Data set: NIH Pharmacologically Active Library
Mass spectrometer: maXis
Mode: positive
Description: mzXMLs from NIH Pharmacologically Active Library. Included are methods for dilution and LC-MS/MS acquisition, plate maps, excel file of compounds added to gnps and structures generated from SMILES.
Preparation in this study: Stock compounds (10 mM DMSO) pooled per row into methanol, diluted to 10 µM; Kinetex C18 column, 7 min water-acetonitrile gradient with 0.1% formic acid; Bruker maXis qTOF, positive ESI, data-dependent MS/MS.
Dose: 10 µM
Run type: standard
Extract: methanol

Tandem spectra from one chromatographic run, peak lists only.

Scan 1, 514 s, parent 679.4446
peak_mz,Intensity
677.4427,999
383.1435,673
607.4038,673
567.3061,663
439.2060,641
266.8655,630
551.3309,630
662.6647,608
167.9476,576
559.5204,565
677.4831,543
383.3261,521
500.5906,521
654.7468,510
551.3250,500
183.0636,489
215.0887,478
328.0813,478
409.2755,478
569.5554,467
658.7304,467
332.1528,456
369.1274,456
609.3783,456
237.1217,445
543.4558,445
676.4832,445
445.2751,423
455.2167,413
541.3374,413
608.3933,413
677.9122,413
400.1265,402
478.1629,402
496.2670,402
609.4274,402

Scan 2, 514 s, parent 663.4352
peak_mz,Intensity
495.2628,999
439.1949,606
661.4551,502
383.1341,462
663.4334,450
661.5609,421
552.3411,410
327.0745,393
135.0276,381
497.2651,375
551.3248,335
551.3351,306
496.2635,289
147.1942,277
207.0474,277
620.9149,277
101.0631,271
158.9657,271
282.2859,271
575.3652,271
259.1927,266
553.3256,260
124.1120,254
132.9885,254
323.1751,254
438.1221,254
516.4248,254
267.1744,237
452.3717,237
289.1490,214
660.4531,214
265.9656,208
376.1894,208
440.2110,208
143.0796,202
660.4940,202

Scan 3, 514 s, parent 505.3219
peak_mz,Intensity
80.8764,999
503.4214,816
251.1698,760
503.4505,745
149.0230,717
214.1615,717
184.8859,675
217.1956,647
166.1289,633
123.0831,605
257.1811,605
371.1761,605
434.4346,591
467.3311,591
107.9663,563
133.0987,563
238.1311,549
422.2171,549
207.2078,535
214.1265,535
479.0991,507
503.3505,507
431.3370,493
243.1049,479
366.2116,479
457.2744,464
185.8289,450
200.1042,450
329.2648,450
465.3212,450
501.3925,450
503.3005,450
448.4222,436
463.3124,436
207.1162,422
247.9326,422

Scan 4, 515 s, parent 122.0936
peak_mz,Intensity
107.0718,999
106.0653,494
122.0933,272
108.0790,253
97.0970,168
57.9530,161
105.9553,161
120.0831,157
105.0578,134
104.9517,126
92.0417,119

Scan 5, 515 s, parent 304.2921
peak_mz,Intensity
212.2371,999
91.0580,873
92.0551,582
304.2964,582
213.2451,433
185.0999,393
302.2202,346
107.0727,322
116.0520,315
149.1131,315
75.9890,299
261.1481,299
276.1566,283
220.1331,268
234.1887,252
249.1346,252
247.1217,220
193.1772,205
277.1431,205
128.9796,197
138.0044,197
248.1961,197
217.2492,150
218.9711,142
295.7524,79

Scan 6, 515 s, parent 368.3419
peak_mz,Intensity
126.0898,999
200.1640,897
284.2919,740
182.1561,675
61.8954,537
153.8507,537
144.0996,509
286.3402,500
278.1281,472
200.2339,462
324.2426,462
190.8385,453
186.1792,444
202.1735,444
245.1981,444
116.1077,435
213.1841,435
116.0753,416
163.1487,416
200.0706,416
149.1350,398
197.1227,398
158.1134,389
112.1128,379
164.1469,379
170.0981,379
240.1350,379
280.1599,379
351.1908,379
177.9590,370
240.1813,370
285.2936,370
145.1034,361
188.0197,361
201.1165,361
79.1106,351

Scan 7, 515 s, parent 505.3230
peak_mz,Intensity
505.3301,999
503.4174,699
448.4016,382
151.1494,323
273.7704,311
244.2174,306
124.0966,276
503.3558,276
240.1504,270
367.1610,270
183.1257,259
233.2211,247
415.2530,247
466.3338,241
144.9188,235
305.3273,235
421.2447,235
132.9864,229
260.1359,223
267.1747,223
465.2943,223
113.1351,212
293.2079,212
335.1201,212
467.3315,212
82.1127,206
154.0631,206
278.1480,206
463.3171,206
267.2040,194
437.2356,182
298.1465,176
409.7633,170
465.3243,170
500.8271,170
503.2933,170

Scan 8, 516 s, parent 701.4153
peak_mz,Intensity
701.4231,999
645.3717,219
667.2332,213
699.4865,196
320.1471,186
500.3907,186
173.0520,175
201.1362,169
646.3729,159
629.5002,155
136.1054,152
246.1403,152
101.0552,149
465.3372,149
338.2390,145
371.2301,145
206.8901,138
358.1327,138
389.2019,138
485.5339,138
521.6309,138
303.1436,135
641.4436,135
151.9801,132
633.5016,132
554.4149,128
640.4493,128
206.8672,125
297.0958,125
128.0702,122
222.1814,122
393.0635,122
495.4564,122
531.4135,122
586.5538,122
641.4657,122

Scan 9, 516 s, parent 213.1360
peak_mz,Intensity
171.1024,999
183.0893,869
144.0766,492
182.0965,405
184.1132,391
170.0929,384
168.0765,362
211.0939,362
154.0804,355
169.0785,348
106.0311,333
156.0848,333
198.1160,333
81.9577,319
145.0986,297
155.0571,290
172.0976,261
167.9891,253
200.1354,239
172.0715,217
184.0929,217
197.1171,159
197.0724,138
171.1719,130
185.1216,130
213.1326,130

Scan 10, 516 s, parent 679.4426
peak_mz,Intensity
496.2719,999
150.1381,872
569.3707,816
561.8821,802
581.9491,802
677.4411,788
547.5332,732
607.3989,732
677.4548,732
299.1302,718
495.2638,718
677.6020,718
345.2150,704
575.4421,704
383.3343,675
246.1153,661
192.1744,619
275.1157,619
617.7997,605
623.3793,605
399.2037,591
180.1135,577
363.1750,577
389.2530,577
568.3596,563
323.1039,549
343.0744,549
400.1348,549
439.1985,549
568.2972,549
663.4135,549
427.3535,535
534.3402,535
658.5318,535
267.0316,521
483.7549,521

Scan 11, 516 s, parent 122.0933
peak_mz,Intensity
106.0651,999
107.0716,686
120.0826,336
122.0944,209
120.0528,185
94.0617,158
70.0461,155
105.0641,148
91.0535,141
108.0721,101
69.0336,81
111.9782,50

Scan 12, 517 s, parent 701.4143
peak_mz,Intensity
226.9543,999
293.1266,999
320.8687,966
632.5914,949
294.9594,916
699.1353,849
86.0013,832
460.2448,816
195.0939,799
224.0637,799
686.9039,799
698.3651,799
668.7622,766
617.3734,749
698.4235,733
274.1394,716
698.1599,716
571.5300,683
648.3826,683
158.9636,666
612.4159,666
160.8286,650
225.0509,650
359.0190,650
371.8293,650
150.9369,633
265.1425,633
320.2130,633
528.3263,633
161.0634,616
466.2917,616
484.3864,616
493.2313,616
590.2950,616
645.3624,616
699.6156,616

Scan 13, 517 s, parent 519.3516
peak_mz,Intensity
517.3635,999
516.3503,766
295.1181,629
516.8560,482
251.0677,474
370.3646,448
481.4034,431
315.1931,422
199.1121,413
104.9682,405
149.0891,405
161.1317,405
186.0411,405
131.0792,396
247.9834,396
312.2318,388
407.2376,388
301.1652,370
459.3678,362
211.1117,353
185.0948,344
217.0935,344
329.3055,344
109.0987,336
225.1047,336
231.0049,336
246.2125,327
459.2356,319
461.3237,319
517.4420,319
143.0824,310
326.2425,310
163.1490,293
226.9450,293
251.0425,293
296.1673,293

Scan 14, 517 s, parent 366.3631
peak_mz,Intensity
284.2936,999
165.1508,135
216.0303,128
93.0702,115
150.8244,112
286.3104,110
331.1682,110
150.0871,108
182.1523,108
183.0830,105
271.8806,105
203.1600,101
285.2870,101
95.0798,97
144.1127,97
364.4247,97
130.1193,94
226.1631,94
281.2108,92
182.0959,90
193.9585,88
279.9972,85
326.3000,85
167.8269,83
228.2361,83
267.1849,83
102.0925,81
292.1698,79
220.1335,76
225.1017,76
252.8686,74
316.2045,70
204.0830,58
177.1583,56
151.1203,52
167.9971,52

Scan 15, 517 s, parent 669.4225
peak_mz,Intensity
117.0880,999
225.1495,711
667.4489,655
446.2386,644
667.5453,611
479.4229,588
563.2852,566
133.0050,555
150.9785,555
296.0988,555
563.8712,555
233.1638,500
165.1662,488
667.7666,488
158.9611,477
299.2133,466
504.8493,444
624.9652,444
114.0921,433
221.1239,433
283.2405,433
428.2435,433
476.7508,433
666.4248,433
398.4849,422
241.1698,411
311.2935,411
415.1969,411
497.9502,411
622.3954,411
335.2191,400
463.2537,400
632.2510,400
667.3926,400
311.2654,389
445.3855,389

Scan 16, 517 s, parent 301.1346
peak_mz,Intensity
185.1155,999
170.0906,467
282.2264,467
182.0986,448
187.1014,439
216.9498,430
212.2368,420
254.1939,392
230.1978,383
171.9726,373
204.1768,373
284.1021,364
254.1108,355
255.1684,355
213.1438,345
299.2409,336
184.1133,318
242.1920,318
253.1092,318
212.1541,308
149.1207,299
157.0896,299
160.1554,299
185.8837,299
180.8465,290
93.0586,215
198.1275,159
83.0516,140
91.0725,84

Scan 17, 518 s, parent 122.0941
peak_mz,Intensity
106.0667,999
107.0717,628
122.0941,390
92.0495,249
93.0567,204
91.0535,200
106.0469,186
107.0575,149
92.0648,126
108.0762,126
109.0177,78
104.0444,41

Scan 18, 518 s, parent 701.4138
peak_mz,Intensity
184.8918,999
121.0997,981
549.3426,859
698.9594,859
99.0802,823
599.5830,823
302.1261,806
312.8334,806
524.3901,806
641.4678,806
100.9753,789
526.3518,789
528.3217,789
589.3920,789
615.3938,789
456.2206,771
583.4827,771
651.4269,771
698.4504,771
161.1139,754
188.0827,736
217.2020,736
461.3872,736
589.4306,736
645.3958,736
472.2546,718
699.4557,718
274.1530,701
115.0722,666
275.1062,666
589.4741,666
697.6234,666
159.9639,648
346.2628,648
416.2000,648
393.1430,631

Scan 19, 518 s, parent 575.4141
peak_mz,Intensity
463.2950,999
464.3139,589
573.3936,534
573.4932,472
573.4318,434
95.0875,380
313.1609,364
198.1303,356
435.3696,341
240.1724,325
321.7712,325
343.7452,325
507.2984,325
573.0059,325
519.4610,318
135.0072,310
351.1756,310
259.2414,302
263.0787,302
322.7677,302
503.3924,302
333.3376,294
459.2867,294
238.0488,287
477.1940,287
571.8773,287
185.1029,271
347.1857,271
219.1364,263
537.4110,263
572.4819,263
121.0624,256
209.0748,256
409.1638,256

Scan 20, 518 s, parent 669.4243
peak_mz,Intensity
667.4353,999
446.2467,837
113.1099,823
317.1537,823
667.7382,720
137.1013,705
558.3750,705
148.1112,690
184.0996,676
635.5884,676
204.1455,646
559.3758,646
625.1392,646
667.5798,646
560.4064,632
665.7184,632
399.1129,617
457.2330,617
499.5459,602
667.3655,602
121.0975,588
252.2738,588
273.1290,573
523.3514,573
317.1076,558
613.4894,558
191.1056,544
311.3114,544
160.9700,529
630.4854,529
667.3062,529
171.1097,514
592.4788,514

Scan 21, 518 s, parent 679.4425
peak_mz,Intensity
567.3205,999
677.4692,864
623.3801,580
677.4366,561
399.1233,554
455.1941,496
493.0190,451
511.2527,348
575.3762,342
677.4553,335
462.5128,316
135.0028,309
359.0420,309
496.3259,309
537.4012,303
344.0848,297
552.3650,297
376.2521,290
568.3380,290
630.5953,290
323.1079,284
495.2653,277
516.4668,277
626.4089,277
382.2640,271
383.1362,271
453.2961,271
515.3185,271
560.3742,271
598.8716,271
261.0134,264
405.1957,264
447.2860,264
455.2316,264
551.0093,264
566.3187,264

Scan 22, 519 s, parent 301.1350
peak_mz,Intensity
91.0538,999
299.2170,680
170.0958,627
186.1361,574
282.2230,563
198.1304,542
273.1455,542
152.0491,531
226.0702,521
174.0854,489
228.1699,478
182.1012,457
185.0758,457
299.1823,446
168.0770,436
169.0901,436
255.1525,436
197.1146,414
185.1171,393
156.0833,383
204.1825,383
212.2336,383
213.1495,383
132.0838,372
158.0965,372
147.0883,351
254.1044,298
283.1064,298
200.1075,287
272.1530,276
128.0637,266
148.1161,266
298.1091,266
183.1098,244
196.0764,234
184.1077,191

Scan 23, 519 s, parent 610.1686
peak_mz,Intensity
147.0652,999
355.0676,963
266.9989,787
285.0111,761
239.0963,755
149.0432,713
221.0850,658
281.0492,651
356.0710,628
400.9837,547
265.0199,485
282.0528,449
401.9793,378
222.0822,306
299.0631,293
267.9951,280
418.9910,273
225.0438,270
240.0948,270
326.9686,250
608.4116,247
148.0652,244
241.0926,244
190.9954,234
287.0022,234
416.0280,225
167.0539,221
324.9744,221
402.9849,221
415.0361,221
607.3779,218
161.1300,195
341.7184,195
288.2027,192
170.1840,185
301.0603,179

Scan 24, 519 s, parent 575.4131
peak_mz,Intensity
463.3052,999
464.3025,313
571.4939,284
175.1426,279
228.2420,259
573.4043,259
216.0915,245
141.0893,235
487.0837,235
391.2941,230
372.0823,220
457.3476,220
107.0522,215
291.2314,215
573.3904,215
125.1344,210
137.1245,210
465.3248,210
184.8916,206
501.4157,206
135.1089,201
497.4747,201
332.8688,196
523.4194,196
537.4221,196
101.0593,191
527.0823,191
529.4703,191
573.5087,191
387.2219,186
172.1996,181
236.1576,181
331.1353,181
573.8539,181
453.3128,176
157.0970,171

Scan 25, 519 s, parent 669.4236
peak_mz,Intensity
667.5535,999
419.9879,807
658.4099,807
441.2405,743
635.4023,743
199.0839,666
441.3367,666
524.3214,640
311.2978,615
184.1211,589
97.0794,563
129.9873,563
190.1217,563
273.1387,563
667.7789,563
329.1751,551
163.1489,538
168.1053,538
207.2369,538
330.8854,538
265.9661,500
326.9400,500
309.9917,487
436.3957,487
575.5143,487
226.9448,474
278.2512,474
283.2671,474
288.1486,474
358.2767,474
649.5990,474
667.4138,474
446.2540,448
461.3062,448

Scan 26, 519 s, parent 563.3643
peak_mz,Intensity
394.2288,999
292.0437,965
561.4089,965
108.0823,897
530.6526,863
427.3210,846
241.1047,830
560.9017,813
386.1847,796
281.1071,779
151.1398,728
534.3591,728
122.0961,711
463.3733,711
491.4290,711
106.0660,694
520.3729,694
332.1611,677
342.3184,661
361.2056,661
397.3173,661
495.8955,661
522.4408,661
560.3767,661
561.4911,661
90.0533,644
158.8782,644
383.3775,644
522.3862,644
130.1601,627
313.2030,627
458.2419,627
489.3618,627
525.4053,627
282.2630,610
282.2864,610

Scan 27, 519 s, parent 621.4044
peak_mz,Intensity
619.4455,999
618.4536,957
500.1241,886
531.4553,886
564.4805,774
619.4118,774
404.9832,760
338.3528,675
619.7560,661
311.2909,647
340.3511,647
503.3072,633
617.4046,633
552.8466,619
469.3823,605
538.4664,605
545.4818,605
457.2710,591
412.3989,577
604.5152,577
576.3896,563
237.1190,549
576.3407,549
618.3942,535
215.0788,521
233.1879,521
242.9223,521
258.2104,521
329.2076,521
495.3992,521
537.5662,521
149.0400,506
221.0911,506
330.2630,493
414.1185,478
535.4178,478

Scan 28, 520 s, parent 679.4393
peak_mz,Intensity
677.4467,999
455.1884,921
511.2617,843
608.4070,810
677.4055,733
307.1074,621
624.3827,610
626.4135,610
676.4552,610
567.3235,577
677.7736,577
109.0550,566
564.9724,555
107.9706,544
122.0983,522
187.1530,522
561.3732,522
236.1699,511
355.0660,500
206.1781,477
551.3242,477
605.9058,477
677.3643,477
417.2513,466
647.6018,466
109.0945,455
318.9069,455
343.0642,455
407.2173,455
251.0486,444
341.1961,444
399.1188,444
235.0944,433
349.8534,433
455.0689,433
576.4219,433

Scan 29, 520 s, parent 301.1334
peak_mz,Intensity
212.2351,999
184.1171,685
299.1959,570
216.1413,495
211.1375,421
284.1890,413
199.1291,405
91.0553,388
184.0914,388
189.1596,363
186.1305,355
198.1049,339
286.2125,339
167.0695,330
185.1301,330
282.2763,330
216.0096,322
237.1160,322
253.1786,322
272.1396,322
170.1009,314
212.1452,314
225.1164,297
247.1408,297
171.1018,289
268.1779,281
220.1953,272
122.0983,264
288.1385,264
119.1124,256
299.2234,248
200.0764,206
209.1093,157
195.9119,140

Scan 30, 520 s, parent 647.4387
peak_mz,Intensity
479.2736,999
645.4970,735
647.4335,678
535.3308,672
536.3331,597
592.4012,511
608.4167,333
329.1694,310
346.2923,304
106.0927,293
340.3547,293
109.1028,281
121.1040,281
537.3344,281
609.4312,281
168.0718,276
108.9636,264
202.1822,258
276.1222,258
497.2705,258
545.3655,258
281.9086,253
367.1499,253
387.2258,253
626.9117,253
196.0039,247
487.4177,247
328.2117,241
413.2683,241
590.2423,241
634.0835,241
295.9445,235
533.2601,235
645.5911,235
175.9337,230
605.4012,230

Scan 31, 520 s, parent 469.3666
peak_mz,Intensity
311.2827,999
175.1505,825
129.9868,724
448.0606,724
202.0775,710
126.8524,666
150.1382,666
300.2331,666
200.8683,652
201.1731,652
375.3027,637
133.0921,623
331.3273,623
408.3025,623
160.0293,608
191.1743,608
467.3178,608
467.8097,608
314.1618,594
434.1201,594
157.1244,579
420.2857,579
330.8094,565
229.1479,550
296.2356,550
287.1730,536
163.1337,521
440.3839,521
226.9538,507
466.5449,507
255.1587,492
165.1635,478
217.1339,478
327.1848,478
455.3769,478
159.1091,463

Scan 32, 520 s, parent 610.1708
peak_mz,Intensity
608.4209,999
355.0696,824
281.0512,757
285.0089,743
299.0636,702
147.0647,586
221.0836,437
266.9978,382
239.0933,350
400.9795,350
300.0564,326
149.0442,319
418.9968,293
283.0370,280
286.0111,280
344.9758,267
241.0884,245
357.0652,245
326.9585,240
282.0529,234
607.4179,227
225.0385,214
240.0937,195
265.0176,188
222.0885,181
267.9990,177
148.0701,173
356.0919,173
328.9589,162
356.0654,160
269.9944,157
401.9886,144
269.9674,140
417.0566,138
152.0050,131
419.9993,131

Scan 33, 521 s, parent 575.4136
peak_mz,Intensity
464.3056,999
573.3897,645
573.4481,638
463.3068,605
563.5831,469
312.8231,374
186.1389,347
272.8332,340
525.1473,340
535.3863,319
555.7432,319
121.0997,299
351.1755,299
236.2375,292
536.8195,285
222.1106,278
307.9175,278
535.2205,278
537.3546,278
390.9009,272
465.2652,272
147.0860,265
488.8782,265
289.1837,258
401.1555,258
413.3134,258
537.5807,258
573.5685,258
206.9650,251
555.3632,245
137.1316,238
345.1935,238
412.2579,238
455.3498,238
514.3930,238
516.7521,238

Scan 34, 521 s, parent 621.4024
peak_mz,Intensity
619.3971,999
429.0966,833
354.3355,777
614.0765,763
129.9945,722
175.0137,708
122.0940,680
447.2863,666
497.2711,638
108.9886,610
221.0795,610
357.2225,610
487.5281,610
583.9880,610
619.4473,597
155.0755,583
268.1880,583
311.2936,583
455.1969,583
519.5702,583
326.1348,541
581.8063,541
511.2469,527
619.5189,527
114.0922,514
131.0907,514
582.3970,514
617.4548,514
619.1128,514
334.1269,500
593.1528,500
413.2971,486
618.4449,486
240.9567,472
440.2299,472
572.3489,472

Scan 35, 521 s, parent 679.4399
peak_mz,Intensity
677.4830,999
677.4517,989
383.1481,770
511.2465,637
491.3326,580
94.0654,533
455.1799,533
551.3246,533
653.4100,514
624.4021,495
361.1455,485
676.4330,466
677.7640,466
265.9631,447
416.2076,447
623.3792,409
264.2650,400
267.0907,390
676.4692,390
341.0127,380
351.1580,380
433.9507,380
268.1326,371
391.7475,371
581.3599,371
677.5827,371
474.3080,362
273.2081,342
325.9268,342
343.0709,342
428.3837,342
653.4558,342
270.9821,333
475.3309,333
215.1799,324
370.8092,324

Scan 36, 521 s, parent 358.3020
peak_mz,Intensity
358.3048,999
342.2805,185
206.1240,130
184.1132,125
232.1741,121
147.0957,98
202.1145,98
284.2934,98
286.2263,94
299.0654,94
317.0830,91
231.1623,89
343.2805,87
340.3588,84
298.1815,82
330.1476,82
333.2325,80
342.1752,80
210.1267,78
246.2001,78
268.1359,78
173.8492,75
192.0672,75
244.1743,75
328.2734,75
175.0901,73
303.1755,68
282.1764,66
315.1685,66
158.0916,64
304.2334,64
314.1693,64
288.1557,62
344.2713,59
345.2416,57
298.2055,52

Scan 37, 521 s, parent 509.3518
peak_mz,Intensity
507.3334,999
506.3328,452
133.0946,339
190.1658,339
144.0841,320
107.9666,314
147.1102,308
421.2170,308
354.3692,302
476.3251,295
433.3952,283
175.0743,276
293.2289,264
194.1915,245
250.1383,245
153.0768,239
436.2507,239
466.3253,239
107.0853,232
355.2578,232
174.9084,226
507.2180,226
277.1868,214
221.2305,201
321.2646,201
384.3490,201
196.9778,195
323.2369,195
481.3818,195
228.1430,189
462.9070,189
489.4153,189
506.5011,189
109.9278,182
301.3726,182
431.3218,182

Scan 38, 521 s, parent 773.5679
peak_mz,Intensity
219.1705,999
355.0727,639
771.5313,582
207.0309,422
771.9968,397
771.4901,391
178.0310,309
191.0012,299
201.1592,283
496.3261,283
299.0566,273
371.7411,273
453.2668,273
404.7554,268
115.0723,263
341.0359,258
65.9030,242
607.3968,242
175.0137,237
249.1414,237
267.0029,237
116.8663,232
152.0786,232
135.0026,227
270.9658,227
342.0085,227
510.1431,227
762.5416,227
189.1380,221
197.9707,221
285.0052,221
301.0617,221
511.3440,221
122.0969,216
123.0912,216
369.1630,216

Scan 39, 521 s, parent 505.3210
peak_mz,Intensity
502.4241,999
503.4336,826
227.1580,746
269.1700,733
187.1450,706
270.2193,653
261.2677,639
427.2063,639
354.1219,626
503.3759,626
331.1538,613
327.3040,559
204.1769,546
97.1011,533
143.0800,533
348.3625,533
283.0028,519
459.3083,519
371.1696,493
502.3557,493
119.0844,480
421.2538,466
476.7335,466
253.2834,453
385.2353,453
487.3084,453
503.2994,440
147.0909,426
465.9008,413
467.3196,413

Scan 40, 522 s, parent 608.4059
peak_mz,Intensity
267.0008,999
285.0112,638
281.0493,550
355.0694,466
147.0642,427
299.0614,416
149.0458,395
300.0649,358
221.0874,316
400.9792,292
356.0739,263
239.0939,205
265.0218,175
326.9606,170
207.0334,169
357.0644,169
225.0448,166
415.0381,155
222.0806,152
286.0112,146
167.0546,140
282.0503,134
419.9950,129
345.9822,125
267.9982,123
344.9803,118
405.9537,117
269.0009,115
266.0249,114
150.0468,111
226.0361,111
342.0154,105
298.2297,103
373.0772,99
197.8812,94
359.0288,90
